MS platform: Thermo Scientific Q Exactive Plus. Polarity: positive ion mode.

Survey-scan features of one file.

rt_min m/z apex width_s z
10.92 508.319 5.1e5 4 -
10.92 511.724 4.8e5 4 -
10.92 501.509 4.7e5 3 -
10.94 673.386 3.1e6 4 2
10.94 257.153 3.0e6 3 2
10.94 607.347 1.3e6 6 2
10.94 664.873 9.9e5 4 2
10.94 656.359 4.7e5 5 2
10.94 513.298 4.4e5 3 -
10.95 523.533 1.9e6 4 -
10.95 650.159 1.5e6 4 2
10.95 506.708 8.7e5 3 -
10.95 520.329 8.5e5 4 -
10.95 510.113 8.2e5 4 -
10.95 637.390 7.1e5 4 2
10.95 509.912 6.2e5 4 1
10.95 520.128 6.0e5 4 -
10.95 513.518 5.9e5 4 -
10.95 520.530 5.8e5 4 -
10.95 637.138 5.7e5 4 2
10.95 513.719 5.3e5 4 -
10.95 510.313 5.3e5 4 -
10.95 633.132 5.2e5 4 -
10.95 641.395 5.2e5 4 2
10.95 632.881 5.1e5 4 2
10.96 523.734 2.4e6 4 -
10.96 523.935 1.8e6 4 -
10.96 649.908 1.2e6 4 2
10.96 503.067 1.1e6 4 -
10.96 354.248 1.1e6 10 -
10.96 502.816 1.1e6 4 2
10.96 631.641 1.1e6 5 -
10.96 524.135 9.1e5 4 -
10.96 631.390 7.7e5 6 2
10.96 645.903 7.3e5 4 2
10.96 664.410 6.8e5 10 3
10.96 641.646 6.3e5 4 -
10.96 516.923 6.3e5 4 -
10.96 645.652 6.2e5 4 2
10.96 508.920 5.9e5 5 -
10.96 506.507 5.8e5 4 1
10.96 537.352 5.8e5 4 -
10.96 506.908 5.7e5 4 -
10.96 513.318 5.5e5 4 -
10.96 337.221 4.6e5 10 -
10.96 517.524 4.3e5 7 -
10.98 642.397 5.8e5 6 2
10.99 532.539 2.5e6 3 -
10.99 695.399 2.4e6 4 2
10.99 532.740 2.0e6 3 -
10.99 532.339 1.8e6 4 -
10.99 661.166 1.1e6 3 -
10.99 532.940 1.0e6 4 -
10.99 515.513 9.3e5 3 -
10.99 518.918 8.1e5 3 -
10.99 642.648 8.0e5 5 -
10.99 660.915 7.6e5 5 2
10.99 686.886 7.0e5 5 2
10.99 245.153 6.9e5 3 -
10.99 515.714 6.7e5 3 -
10.99 529.134 6.7e5 4 -
10.99 518.717 6.6e5 3 -
10.99 522.323 6.5e5 4 -
10.99 525.729 6.3e5 4 -
10.99 529.335 6.3e5 4 -
10.99 515.312 6.1e5 4 -
10.99 648.396 6.0e5 3 1
10.99 519.119 5.9e5 3 -
10.99 656.909 5.9e5 3 -
10.99 652.652 5.9e5 3 -
10.99 517.725 5.8e5 4 -
10.99 522.123 5.5e5 3 -
10.99 299.127 5.5e5 5 -
10.99 525.929 5.4e5 3 1
10.99 528.933 5.4e5 4 -
10.99 525.528 5.1e5 3 -
10.99 644.139 5.1e5 3 -
10.99 522.524 4.9e5 4 -
10.99 643.888 4.7e5 3 2
10.99 648.145 4.5e5 4 2
10.99 678.372 4.4e5 4 2
11.00 514.073 1.1e6 4 -
11.00 513.822 1.1e6 4 2
11.00 202.216 8.2e5 4 -
11.00 679.085 5.3e5 4 3
11.00 526.330 4.4e5 6 -
11.02 541.344 2.1e6 4 -
11.02 541.144 1.7e6 4 -
11.02 541.545 1.7e6 4 -
11.02 541.746 9.3e5 4 -
11.02 527.723 8.3e5 4 -
11.02 537.939 8.3e5 4 -
11.02 672.172 8.1e5 4 2
11.02 524.318 8.1e5 4 -
11.02 538.140 7.2e5 4 -
11.02 537.738 7.0e5 4 -
11.02 524.519 7.0e5 4 -
11.02 531.129 6.7e5 4 -
11.02 534.534 6.2e5 4 -
11.02 524.117 6.1e5 3 -
